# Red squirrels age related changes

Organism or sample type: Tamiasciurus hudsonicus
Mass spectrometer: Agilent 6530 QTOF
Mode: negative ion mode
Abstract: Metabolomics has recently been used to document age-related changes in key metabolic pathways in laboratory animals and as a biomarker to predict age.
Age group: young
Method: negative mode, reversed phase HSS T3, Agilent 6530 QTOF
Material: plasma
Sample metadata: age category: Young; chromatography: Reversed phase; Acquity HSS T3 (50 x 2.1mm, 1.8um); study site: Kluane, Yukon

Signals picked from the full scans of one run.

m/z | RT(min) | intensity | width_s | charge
502.295 | 22.26 | 5.3e3 | 4 | -
381.260 | 22.26 | 4.8e3 | 5 | 1
134.893 | 22.26 | 3.5e3 | 5 | -
389.163 | 22.26 | 2.5e3 | 5 | -
319.263 | 22.26 | 2.4e3 | 3 | 1
128.950 | 22.26 | 2.3e3 | 5 | -
385.238 | 22.26 | 2.3e3 | 3 | -
279.163 | 22.26 | 2.1e3 | 8 | -
215.033 | 22.26 | 1.6e3 | 5 | -
382.260 | 22.26 | 1.4e3 | 6 | -
163.897 | 22.27 | 3.0e3 | 6 | -
285.209 | 22.27 | 2.7e3 | 4 | -
411.310 | 22.27 | 1.8e3 | 4 | 1
98.939 | 22.27 | 1.7e3 | 6 | -
509.346 | 22.27 | 1.7e3 | 3 | 1
577.375 | 22.27 | 7.4e3 | 3 | -
676.305 | 22.27 | 6.4e3 | 2 | 1
598.291 | 22.27 | 5.8e3 | 2 | -
858.585 | 22.27 | 3.2e3 | 2 | -
600.288 | 22.27 | 2.6e3 | 2 | -
744.295 | 22.27 | 2.0e3 | 2 | -
666.279 | 22.27 | 2.0e3 | 3 | -
451.299 | 22.27 | 1.7e3 | 2 | -
217.952 | 22.27 | 1.4e3 | 7 | -
738.274 | 22.27 | 1.3e3 | 7 | -
159.946 | 22.27 | 1.2e3 | 6 | -
614.346 | 22.28 | 5.7e3 | 2 | 1
816.507 | 22.28 | 4.8e3 | 3 | 1
670.288 | 22.28 | 2.9e3 | 3 | 1
376.155 | 22.28 | 2.6e3 | 3 | -
613.266 | 22.28 | 2.5e3 | 7 | -
461.327 | 22.28 | 2.1e3 | 3 | 1
161.045 | 22.28 | 1.2e3 | 28 | -
414.194 | 22.28 | 1.2e3 | 6 | -
409.280 | 22.28 | 1.2e3 | 3 | -
487.295 | 22.29 | 3.2e3 | 3 | 1
343.084 | 22.30 | 1.9e3 | 4 | -
623.383 | 22.31 | 1.3e3 | 3 | -
271.227 | 22.32 | 3.4e3 | 3 | 1
447.133 | 22.32 | 3.6e3 | 3 | 1
631.477 | 22.33 | 5.7e3 | 3 | 1
645.492 | 22.33 | 5.4e3 | 3 | 1
520.267 | 22.33 | 2.4e3 | 4 | -
255.229 | 22.33 | 2.3e3 | 6 | -
421.293 | 22.33 | 1.2e3 | 6 | -
413.270 | 22.34 | 7.2e3 | 3 | 1
973.626 | 22.34 | 7.1e3 | 3 | 1
327.254 | 22.34 | 4.2e3 | 3 | 1
428.131 | 22.34 | 2.1e3 | 4 | -
820.547 | 22.34 | 1.6e3 | 3 | -
275.195 | 22.34 | 1.4e3 | 5 | -
421.297 | 22.34 | 1.2e3 | 8 | -
546.283 | 22.35 | 2.5e3 | 2 | -
806.502 | 22.35 | 1.5e3 | 5 | 1
295.226 | 22.35 | 1.3e3 | 4 | -
342.265 | 22.35 | 1.3e3 | 4 | -
908.601 | 22.35 | 1.3e3 | 3 | -
997.627 | 22.36 | 3.9e3 | 3 | 1
600.288 | 22.36 | 1.7e3 | 4 | -
251.202 | 22.37 | 6.9e3 | 3 | 1
658.336 | 22.37 | 5.6e3 | 3 | 1
676.304 | 22.37 | 5.4e3 | 4 | 1
800.511 | 22.37 | 5.0e3 | 4 | 1
598.291 | 22.37 | 4.4e3 | 4 | -
599.305 | 22.37 | 1.6e3 | 3 | -
600.296 | 22.37 | 1.5e3 | 6 | -
666.277 | 22.37 | 1.5e3 | 5 | 1
662.275 | 22.37 | 1.5e3 | 4 | -
578.345 | 22.37 | 3.3e3 | 3 | 1
463.295 | 22.37 | 2.9e3 | 12 | -
460.284 | 22.37 | 2.6e3 | 3 | 1
145.924 | 22.37 | 1.9e3 | 5 | -
850.528 | 22.37 | 1.8e3 | 4 | 1
744.294 | 22.37 | 1.8e3 | 4 | -
136.894 | 22.37 | 1.7e3 | 4 | -
239.202 | 22.37 | 1.5e3 | 9 | -
215.032 | 22.37 | 1.4e3 | 3 | -
648.315 | 22.37 | 1.4e3 | 3 | -
720.321 | 22.37 | 1.3e3 | 5 | -
259.147 | 22.37 | 1.2e3 | 2 | -
738.277 | 22.37 | 1.2e3 | 4 | -
381.260 | 22.38 | 7.1e3 | 3 | 1
564.332 | 22.38 | 6.8e3 | 5 | 1
682.334 | 22.38 | 4.2e3 | 3 | 1
369.243 | 22.38 | 3.2e3 | 4 | 1
174.955 | 22.38 | 2.9e3 | 3 | -
163.897 | 22.38 | 2.8e3 | 5 | -
588.328 | 22.38 | 1.6e3 | 5 | 1
132.941 | 22.38 | 1.4e3 | 5 | -
389.160 | 22.38 | 1.4e3 | 3 | -
953.538 | 22.38 | 1.4e3 | 3 | 1
309.182 | 22.38 | 1.3e3 | 4 | -
363.136 | 22.38 | 1.3e3 | 3 | -
700.294 | 22.38 | 1.2e3 | 2 | -
367.242 | 22.39 | 6.8e3 | 3 | -
323.176 | 22.39 | 2.4e3 | 5 | -
134.892 | 22.39 | 2.2e3 | 4 | -
119.908 | 22.39 | 2.1e3 | 4 | -
594.285 | 22.39 | 2.0e3 | 3 | -
434.105 | 22.39 | 1.7e3 | 5 | -
